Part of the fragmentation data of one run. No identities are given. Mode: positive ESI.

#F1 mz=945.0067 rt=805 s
274.1039 62
452.2054 56
519.8917 71
744.2311 24
781.6581 89
784.6545 76
801.6539 79
803.6951 100
806.5524 83
807.6210 79
828.6199 75
831.7566 38
839.8346 49
866.6800 48
898.6368 56
921.1548 27
927.5439 46
931.2692 22

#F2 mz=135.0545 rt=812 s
88.9541 41
106.0657 33
107.0755 28
116.9346 35
120.0823 100
120.9411 34
121.0906 65
122.0885 67

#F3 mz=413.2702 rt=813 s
256.8858 27
290.9212 31
292.3384 28
296.9389 25
312.9038 25
316.8517 51
318.8557 39
321.3920 25
328.8953 27
332.8678 62
334.8635 42
335.8605 27
336.8843 26
342.3745 27
350.8727 32
352.8756 66
353.8732 43
356.8718 40
368.8917 27
370.8853 100
371.8804 31
378.8984 30

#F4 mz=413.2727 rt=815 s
274.8965 35
292.9066 34
293.9092 40
294.8771 27
295.9325 29
300.8037 31
307.1988 27
310.9259 39
312.8580 32
313.8409 37
332.8757 35
335.8737 26
349.8486 26
350.8832 37
352.8762 86
355.8762 31
365.3659 29
368.8948 42
370.8842 100
371.3474 29
371.8893 56
372.8908 32

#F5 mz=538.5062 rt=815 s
214.9140 28
239.0361 24
322.9030 31
334.8525 23
344.8906 25
350.9115 27
394.9084 25
395.4872 43
404.3412 25
414.8900 25
422.8080 25
424.4731 25
424.9837 27
451.4897 61
451.9924 34
475.0786 28
480.4892 78
480.9994 30
498.5009 100
507.5017 72
513.3597 23
527.9912 25

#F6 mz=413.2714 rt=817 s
254.0717 27
269.9189 32
274.8932 35
282.9084 26
292.9107 53
293.0875 27
293.8614 29
296.8199 27
297.9078 35
311.8943 28
312.9108 27
316.8572 47
318.8425 26
334.8613 40
351.8815 29
352.8739 52
358.3734 32
368.8910 59
370.8871 100
371.8912 35
386.9168 31
388.8942 33

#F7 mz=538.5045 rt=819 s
330.0083 21
347.2563 22
368.9849 25
419.7851 35
433.4857 24
442.4912 92
443.1689 21
443.6550 28
451.5060 49
458.1200 26
477.9981 22
480.4881 40
489.4873 42
491.8157 25
492.8683 22
498.5007 100
507.5018 91
508.0230 33
510.0149 22
516.5057 31
519.0344 22
519.5151 25

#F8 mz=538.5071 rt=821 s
95.0116 13
123.0778 13
404.4973 15
422.8181 14
424.4801 39
432.3263 13
436.8152 14
442.4892 56
442.9964 15
446.8592 17
451.5003 19
459.8212 14
461.8377 15
474.8184 13
478.7729 14
480.4936 20
489.4952 32
498.4997 100
499.0157 16
507.5041 61
516.5042 15
519.0027 14

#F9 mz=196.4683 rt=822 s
101.9507 46
106.9972 31
116.9765 30
120.9433 28
122.9741 30
124.1178 29
130.0584 26
137.1406 33
138.1305 28
138.9522 91
138.9704 34
153.9684 30
155.9816 30
156.9662 99
157.9614 26
165.9055 27
172.9565 27
174.9755 100
175.9726 73
192.9389 26
192.9879 28
194.9127 27

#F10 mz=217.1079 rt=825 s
98.9944 42
100.9984 42
101.9467 41
115.9831 40
126.0297 41
134.9446 42
142.9315 44
143.9469 44
152.9566 40
157.9864 43
171.9660 53
172.1069 42
174.9751 50
180.9110 45
182.9365 50
190.1487 50
192.9417 56
198.9281 84
199.9992 100
201.9514 42
203.9559 45
212.9189 44

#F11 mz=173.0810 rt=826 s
90.9017 58
90.9785 79
97.9654 59
102.9478 57
113.9389 54
116.9313 62
123.0999 58
130.9656 58
131.0316 55
132.0033 100
132.0668 71
133.9777 86
134.9427 78
134.9863 58
138.9558 89
140.8571 54
140.9540 58
143.9493 68
150.0158 73
152.0668 76
156.9592 67
159.0012 66

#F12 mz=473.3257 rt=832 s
147.9935 41
181.9887 57
189.0170 41
200.0624 55
202.0627 48
256.9666 42
267.1200 46
298.9151 53
316.8485 44
320.3333 45
330.8476 45
334.8197 54
335.1803 44
341.8739 47
354.3610 45
360.8870 62
368.8741 55
379.8753 50
395.8146 42
397.8564 41
436.8444 41
473.3285 100

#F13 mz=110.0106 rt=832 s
99.9471 100

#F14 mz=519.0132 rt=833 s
370.8988 28
382.1323 32
396.4880 27
398.8398 27
404.4915 41
407.3603 30
427.3379 28
428.3588 27
440.8008 26
441.3044 38
442.4936 36
450.3494 31
451.4970 100
453.7981 39
457.8033 55
458.4949 35
459.2111 29
470.9839 28
477.3283 30
489.5277 29
498.5064 100
502.0639 27

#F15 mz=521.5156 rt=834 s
377.9886 20
386.4772 32
393.8255 22
395.4838 47
415.4851 22
423.9464 22
424.4755 20
426.0018 20
438.8182 21
442.4889 28
445.9342 21
451.4940 100
452.0023 22
476.8612 20
480.5006 67
481.0007 20
481.5072 22
489.4837 20
498.4911 53
498.9952 20
499.0761 20
507.5038 46

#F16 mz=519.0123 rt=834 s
353.1206 39
366.8891 44
367.3391 48
373.8791 42
382.8601 42
390.3537 39
395.4813 42
396.1592 39
396.4841 46
399.6686 40
424.4754 52
424.9771 62
432.9969 44
433.9831 43
442.4900 75
446.8382 44
447.4568 48
448.8176 43
451.4995 100
460.9528 58
498.5024 76
507.5007 58

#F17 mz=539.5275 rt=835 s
288.9049 11
368.9734 11
395.4868 20
424.4821 12
433.4841 11
440.3705 11
442.4927 18
442.9972 15
451.5013 64
451.9959 18
480.4879 56
480.9973 12
488.4847 11
489.4854 27
498.4987 100
499.0024 28
507.5037 86
508.0055 31
510.0104 16
516.5085 11
519.0162 12
537.2922 12

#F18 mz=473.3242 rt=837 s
149.0049 49
200.0653 100
202.0586 45
238.0586 42
287.9180 42
330.9091 43
349.3438 44
358.3546 49
359.8103 50
359.9915 46
370.9026 60
389.8427 50
391.8651 41
394.8649 47
398.8693 47
414.8576 41
415.2793 47
416.8400 65
429.8442 47
438.9141 58
455.1558 41
473.3239 78

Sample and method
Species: Homo sapiens
Acquired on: maXis
Extract: ethyl acetate then methanol
Method: Bruker maXis qTOF, positive mode, LC-MS/MS
Clinical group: cystic fibrosis
Material: sputum
Project: CF Sputum Samples Exacerbation Longitudinal
